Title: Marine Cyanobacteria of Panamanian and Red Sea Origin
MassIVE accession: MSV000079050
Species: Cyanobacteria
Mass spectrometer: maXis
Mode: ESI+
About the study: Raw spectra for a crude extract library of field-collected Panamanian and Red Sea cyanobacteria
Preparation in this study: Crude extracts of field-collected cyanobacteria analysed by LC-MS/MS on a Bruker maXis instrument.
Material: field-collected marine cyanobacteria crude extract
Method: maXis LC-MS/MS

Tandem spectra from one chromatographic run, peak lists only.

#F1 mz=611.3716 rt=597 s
+ (below 5%): 193.9986, 217.0909, 222.0251, 271.0980, 317.2308, 393.1975, 399.2089, 475.2317, 475.3314, 481.2353, 591.3857, 608.2775, 609.4153. ++ (5-20%): 146.9802, 283.2607, 357.2444, 501.2512. +++ (above 20% of base peak): 419.2767, 420.2790, 499.2423, 500.2465, 611.3680.

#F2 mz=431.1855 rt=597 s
+ (below 5%): 135.1141, 197.1241, 201.1210, 210.0851, 224.0614, 228.1044, 243.0716, 301.2596, 333.3036, 367.2399, 409.3193, 428.3098. ++ (5-20%): 429.3170, 429.3636. +++ (above 20% of base peak): 431.1824.

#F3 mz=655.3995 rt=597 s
+ (below 5%): 402.2640, 419.2654, 445.2943, 653.4042. ++ (5-20%): 109.1001, 283.2609, 340.2879, 399.2284, 401.2623, 457.1602, 465.3149, 520.3423, 526.2687, 653.2773, 653.4908. +++ (above 20% of base peak): 339.2874, 463.3030, 464.3011, 543.2675, 544.2688, 655.3941.

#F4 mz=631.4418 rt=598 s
++ (5-20%): 121.0661, 149.1013, 165.1025, 246.0706, 247.1973, 255.0764, 264.1842, 281.0825, 284.1500, 313.2069, 317.3067, 325.2120, 335.2766, 395.1439, 399.2082, 471.2125, 521.2245, 521.2845, 522.2927, 547.2328, 594.3251. +++ (above 20% of base peak): 631.4368.

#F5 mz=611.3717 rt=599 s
+ (below 5%): 161.0970, 192.0163, 240.1480, 251.0898, 281.0707, 369.2685, 373.1030, 401.2637, 413.1365, 471.1909, 481.2327, 501.2462, 542.8881, 609.3472. ++ (5-20%): 146.9823, 357.2370, 421.2790. +++ (above 20% of base peak): 419.2766, 420.2784, 499.2414, 500.2466, 611.3668.

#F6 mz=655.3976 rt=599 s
++ (5-20%): 132.0924, 149.1354, 165.1251, 178.1374, 327.1916, 340.2853, 358.2798, 399.2041, 401.2735, 402.2779, 405.1734, 445.2898, 525.2812, 531.3713, 544.2649, 555.4061, 653.4926. +++ (above 20% of base peak): 339.2870, 463.3031, 464.3066, 543.2668, 655.3962.

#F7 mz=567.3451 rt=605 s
+ (below 5%): 146.9817, 169.1958, 196.0568, 226.1234, 248.2187, 266.2475, 291.2350, 307.7068, 312.0839, 313.2078, 329.0742, 437.2044, 439.2484, 457.2246, 458.2295, 527.2967, 565.4481. ++ (5-20%): 376.2574, 456.2177. +++ (above 20% of base peak): 375.2509, 455.2166, 567.3406.

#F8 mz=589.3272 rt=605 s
+ (below 5%): 121.0635, 124.9981, 141.9396, 165.0886, 225.0288, 234.1526, 248.2083, 282.0991, 352.1165, 391.0860, 463.1880, 478.2639, 503.2154, 587.3683, 587.4145. ++ (5-20%): 170.9787, 351.1232, 375.2505, 477.1982, 477.2554, 478.2025. +++ (above 20% of base peak): 589.3232.

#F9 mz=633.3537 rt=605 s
+ (below 5%): 165.0857, 168.0473, 205.0891, 251.0908, 281.0953, 333.1099, 351.1906, 374.2575, 463.2354, 468.2849, 473.2656, 563.2235, 585.3270, 621.0234, 630.9053, 631.4207. ++ (5-20%): 419.2787, 521.2254, 521.2915, 551.4350, 631.4692. +++ (above 20% of base peak): 633.3495.

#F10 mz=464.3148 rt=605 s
+ (below 5%): 143.0227, 409.3572, 462.3725. ++ (5-20%): 115.0549, 204.1020, 383.3104, 404.2902, 461.3867. +++ (above 20% of base peak): 382.3121, 464.3138.

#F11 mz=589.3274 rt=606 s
+ (below 5%): 124.9970, 142.9490, 165.0933, 170.9788, 282.0946, 325.1118, 341.1093, 352.1219, 376.2474, 478.1999, 504.2116, 586.3987, 587.3663, 587.4078. ++ (5-20%): 121.0648, 351.1203, 375.2506, 477.1981, 477.2596, 478.2649, 503.2165. +++ (above 20% of base peak): 589.3235.

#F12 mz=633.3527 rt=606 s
++ (5-20%): 237.9588, 251.0952, 295.1947, 308.7238, 310.2808, 313.2025, 331.2092, 332.2178, 351.1802, 369.1288, 419.2819, 463.2352, 521.2232, 521.2947, 550.2576, 551.4388, 552.4351, 630.4335, 630.5111, 631.4026, 631.4421. +++ (above 20% of base peak): 633.3483.

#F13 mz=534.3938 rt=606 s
+ (below 5%): 153.0567, 185.0951, 291.1730, 379.1710, 405.2058, 410.2376, 458.2045, 489.2614, 500.2133, 508.3134, 531.3229, 532.3597. ++ (5-20%): 182.0583, 449.3261, 450.3319, 505.2614, 515.2437, 516.2397, 531.2399, 532.2449. +++ (above 20% of base peak): 448.3166, 534.3911.

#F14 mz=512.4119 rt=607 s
++ (5-20%): 97.1008, 105.0704, 109.1010, 115.0541, 170.1509, 175.1131, 202.1229, 240.2425, 241.2363, 248.1304, 258.2489, 266.1378, 426.3338, 512.4120. +++ (above 20% of base peak): 117.0695, 239.2367, 257.2463, 275.2591, 494.3983, 495.3989, 496.4151, 497.4201.

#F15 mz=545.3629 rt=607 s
++ (5-20%): 103.0538, 124.9371, 124.9990, 147.0809, 149.0964, 179.0705, 209.1167, 225.0704, 247.2056, 248.2094, 308.0944, 331.2199, 419.2145, 420.2303, 433.1717, 543.3815. +++ (above 20% of base peak): 121.0644, 165.0912, 307.0938, 433.2332, 434.2421, 545.3570.

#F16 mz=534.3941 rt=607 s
+ (below 5%): 115.0272, 192.1060, 197.0886, 223.1249, 231.1756, 279.2248, 359.1547, 459.2487, 486.2161, 500.2264, 531.3751, 532.2371, 532.3849. ++ (5-20%): 371.0949, 450.3322, 471.2517, 491.3164, 515.2397, 516.2507. +++ (above 20% of base peak): 448.3167, 449.3243, 534.3920.

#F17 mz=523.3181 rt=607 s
+ (below 5%): 205.0893, 225.0761, 332.2229, 333.2267, 355.2018, 388.2771, 520.2782. ++ (5-20%): 120.9622, 125.0948, 139.1115, 140.0773, 146.9785, 161.0667, 331.2231, 412.1881, 413.2019, 508.3946, 521.3165, 521.3931. +++ (above 20% of base peak): 411.1902, 523.3129.

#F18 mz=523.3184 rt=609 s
+ (below 5%): 149.0930, 171.1175, 179.0643, 207.0706, 253.1382, 301.0666, 353.2759, 364.2958, 393.1880, 503.7952, 505.3945, 521.3139. ++ (5-20%): 120.9631, 146.9798, 225.0789, 332.2218, 412.1891, 481.3316, 521.3790. +++ (above 20% of base peak): 331.2244, 411.1906, 523.3148.

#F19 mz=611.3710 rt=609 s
++ (5-20%): 131.0773, 220.1286, 251.0860, 420.2784, 453.1170, 500.2424, 520.1008, 534.1100, 549.1254, 550.2527, 565.1588, 583.1622, 584.1578, 585.1690, 609.1531. +++ (above 20% of base peak): 419.2762, 499.2414, 564.1572, 566.1541, 582.1651, 609.2692, 611.3663.

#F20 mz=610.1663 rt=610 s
++ (5-20%): 357.2431, 420.2754, 500.2471, 523.1032, 533.2435, 534.1174, 536.1224, 538.1101, 549.1379, 551.2586, 562.1445, 567.1622, 582.1683, 583.1693, 584.1636, 607.2453. +++ (above 20% of base peak): 419.2768, 499.2439, 564.1571, 565.1573, 566.1580, 610.1616.

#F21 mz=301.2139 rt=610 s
++ (5-20%): 117.0926, 119.0761, 163.1483, 167.1018, 170.1985, 173.1470, 191.1149, 220.2201, 222.2257, 237.2241, 241.2442, 257.8739, 259.2570, 275.2590, 276.2678, 277.2600, 299.3120. +++ (above 20% of base peak): 239.2358, 240.2411, 257.2446, 258.2513, 301.2122.

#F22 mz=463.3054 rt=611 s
+ (below 5%): 119.0830, 137.1341, 138.1000, 164.1083, 208.9878, 219.0912, 229.2052, 239.1844, 261.7173, 351.1782, 353.2280, 380.2643, 393.2727, 437.2971, 448.3517, 461.3612. ++ (5-20%): 419.2937, 461.3188. +++ (above 20% of base peak): 463.3036.

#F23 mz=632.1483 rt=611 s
++ (5-20%): 121.0674, 155.9688, 251.0873, 252.0972, 261.1771, 295.1966, 296.2069, 301.2115, 397.1354, 403.2225, 404.0855, 419.2802, 520.2903, 521.2935, 575.3518, 616.4179, 629.3179, 629.4004, 629.4803, 630.1198, 630.3997. +++ (above 20% of base peak): 632.1437.

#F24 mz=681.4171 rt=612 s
++ (5-20%): 339.2821, 491.1451, 510.1314, 520.1301, 521.8000, 533.1409, 546.1477, 547.1188, 551.1445, 564.1569, 582.1581, 593.1552, 594.1553, 609.1560, 610.1686, 621.1525, 668.1925, 679.4377. +++ (above 20% of base peak): 592.1533, 666.1880, 667.1918, 681.4144.

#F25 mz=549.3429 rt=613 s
++ (5-20%): 137.1364, 215.1992, 216.1397, 265.0723, 269.1033, 307.0934, 308.0927, 322.1846, 377.1926, 416.7038, 434.2369, 444.3525, 473.1921, 474.3956, 518.8240, 533.2725, 546.3121, 546.3873, 547.3312, 547.4183. +++ (above 20% of base peak): 225.0738, 549.3391.

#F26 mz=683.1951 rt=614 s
++ (5-20%): 363.2502, 520.1287, 536.1276, 550.1310, 564.1563, 566.1564, 574.1377, 595.1519, 596.1625, 609.1514, 611.1561, 669.1882, 680.4319, 681.4168. +++ (above 20% of base peak): 592.1530, 593.1537, 594.1496, 610.1553, 666.1879, 667.1922, 668.1914, 683.1900.

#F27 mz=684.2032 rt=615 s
++ (5-20%): 506.1443, 520.1301, 521.1343, 533.1360, 538.1318, 547.1128, 548.1292, 549.1139, 550.1375, 564.1519, 565.1591, 566.1590, 582.1756, 593.1576, 595.1562, 669.1886, 681.4045. +++ (above 20% of base peak): 592.1549, 594.1528, 666.1903, 667.1932, 668.1898.

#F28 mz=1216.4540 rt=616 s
+ (below 5%): 536.2719, 537.2891. ++ (5-20%): 535.2642. +++ (above 20% of base peak): 533.2544, 534.2570.

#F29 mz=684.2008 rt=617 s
++ (5-20%): 363.2520, 520.1376, 522.1262, 537.1506, 538.1252, 548.1343, 549.1567, 564.1586, 566.1606, 578.1637, 595.1575, 609.1580, 612.1615. +++ (above 20% of base peak): 547.1222, 592.1509, 593.1569, 594.1550, 666.1889, 667.1946, 668.1912, 669.1926, 684.2055.

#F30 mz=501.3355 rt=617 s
+ (below 5%): 105.0672, 499.3257. ++ (5-20%): 103.0520, 143.0114, 147.0807, 147.1145, 165.0878, 247.2065, 264.0703, 264.1749, 364.2584, 375.1842, 390.2160, 499.3604, 501.3412. +++ (above 20% of base peak): 121.0657, 263.0684, 389.2102.
